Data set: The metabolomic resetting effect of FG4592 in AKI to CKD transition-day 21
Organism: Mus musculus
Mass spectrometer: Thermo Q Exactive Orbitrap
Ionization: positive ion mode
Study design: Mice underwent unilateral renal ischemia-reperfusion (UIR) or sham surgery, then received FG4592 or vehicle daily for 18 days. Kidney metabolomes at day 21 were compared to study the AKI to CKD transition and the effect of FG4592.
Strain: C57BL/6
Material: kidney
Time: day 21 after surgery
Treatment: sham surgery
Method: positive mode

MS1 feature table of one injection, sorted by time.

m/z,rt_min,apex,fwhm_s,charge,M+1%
115.1,1.29,3.2e6,6,-,-
128.1,1.29,3.0e6,6,1,17
280.2,1.29,2.8e6,6,-,-
301.1,1.29,2.3e6,10,-,-
145.1,1.29,1.2e6,4,-,-
215.1,1.29,8.7e5,7,-,-
107.1,1.29,4.3e5,7,-,-
174.1,1.29,3.7e5,17,-,-
272.9,1.31,2.0e6,5,-,-
237.1,1.31,1.8e6,9,-,-
309.2,1.31,1.7e6,5,-,-
164.1,1.31,1.1e6,5,-,-
118.0,1.31,1.1e6,9,-,-
373.0,1.31,9.1e5,6,-,-
313.0,1.31,9.0e5,8,-,-
441.0,1.31,6.7e5,7,-,-
155.1,1.33,2.5e6,6,-,-
185.1,1.33,9.4e5,5,-,-
170.1,1.33,7.9e5,15,-,-
211.1,1.33,5.6e5,16,-,-
239.2,1.35,5.2e6,5,-,-
343.0,1.35,3.8e6,5,1,10
133.1,1.35,3.0e6,7,-,-
275.0,1.35,1.6e6,5,-,-
197.1,1.35,1.4e6,5,-,-
479.0,1.35,1.3e6,5,-,-
702.9,1.35,1.2e6,5,-,-
411.0,1.35,1.1e6,5,-,-
178.1,1.35,1.0e6,5,-,-
359.0,1.35,9.3e5,5,-,-
223.0,1.35,9.0e5,7,-,-
255.0,1.35,7.1e5,8,-,-
563.0,1.35,5.4e5,5,-,-
495.0,1.35,5.1e5,5,-,-
152.1,1.35,5.0e5,8,-,-
205.1,1.35,4.6e5,8,-,-
309.2,1.35,4.2e5,7,-,-
294.9,1.37,4.0e6,7,-,-
582.9,1.37,3.7e6,5,-,-
498.9,1.37,3.5e6,7,-,-
598.8,1.37,3.5e6,5,1,11
244.9,1.37,3.2e6,5,-,-
666.8,1.37,2.4e6,5,-,-
614.8,1.37,2.0e6,5,-,-
682.8,1.37,1.7e6,5,-,-
634.9,1.37,1.7e6,7,-,-
802.8,1.37,1.6e6,4,-,-
464.9,1.37,1.1e6,5,-,-
396.9,1.37,9.5e5,5,-,-
448.9,1.37,8.2e5,7,-,-
412.9,1.37,5.4e5,5,-,-
109.0,1.37,5.0e5,7,-,-
213.0,1.37,4.9e5,8,-,-
355.0,1.37,3.3e5,7,-,-
429.2,1.37,2.5e5,5,-,-
190.9,1.40,5.2e6,5,-,-
530.9,1.40,4.9e6,7,-,-
238.1,1.40,4.8e6,8,-,-
244.9,1.40,3.4e6,7,-,-
478.9,1.40,3.4e6,5,1,12
410.8,1.40,3.1e6,5,-,-
180.9,1.40,3.0e6,4,-,-
546.8,1.40,2.3e6,5,-,-
342.9,1.40,1.7e6,4,1,22
196.9,1.40,1.4e6,4,-,-
200.0,1.40,1.3e6,8,-,-
206.9,1.40,1.2e6,7,-,-
249.0,1.40,9.6e5,8,-,-
328.9,1.40,9.5e5,5,-,-
216.0,1.40,9.0e5,8,-,-
287.1,1.40,8.5e5,5,-,-
121.1,1.40,8.1e5,8,-,-
494.8,1.40,7.8e5,7,-,-
630.8,1.40,7.0e5,4,-,-
562.8,1.40,5.9e5,7,-,-
211.1,1.40,5.9e5,5,-,-
436.9,1.40,4.4e5,9,-,-
232.1,1.40,3.9e5,4,-,-
221.1,1.42,4.6e6,4,-,-
112.9,1.42,4.3e6,5,-,-
166.0,1.42,4.1e6,5,-,-
162.1,1.42,3.4e6,5,-,-
216.9,1.42,3.0e6,4,-,-
170.1,1.42,2.4e6,5,-,-
176.1,1.42,2.3e6,7,-,-
136.0,1.42,1.9e6,8,-,-
178.1,1.42,1.4e6,5,-,-
182.0,1.42,1.3e6,8,-,-
114.9,1.42,1.1e6,7,-,-
200.1,1.42,1.1e6,8,-,-
368.9,1.42,1.0e6,5,-,-
142.9,1.42,9.7e5,8,-,-
179.1,1.42,9.7e5,5,-,-
162.1,1.42,9.4e5,9,-,-
158.1,1.42,8.9e5,9,-,-
140.1,1.42,7.6e5,10,-,-
370.9,1.42,5.8e5,4,-,-
180.1,1.42,5.0e5,7,-,-
138.0,1.42,4.9e5,9,-,-
188.0,1.42,2.8e5,7,-,-
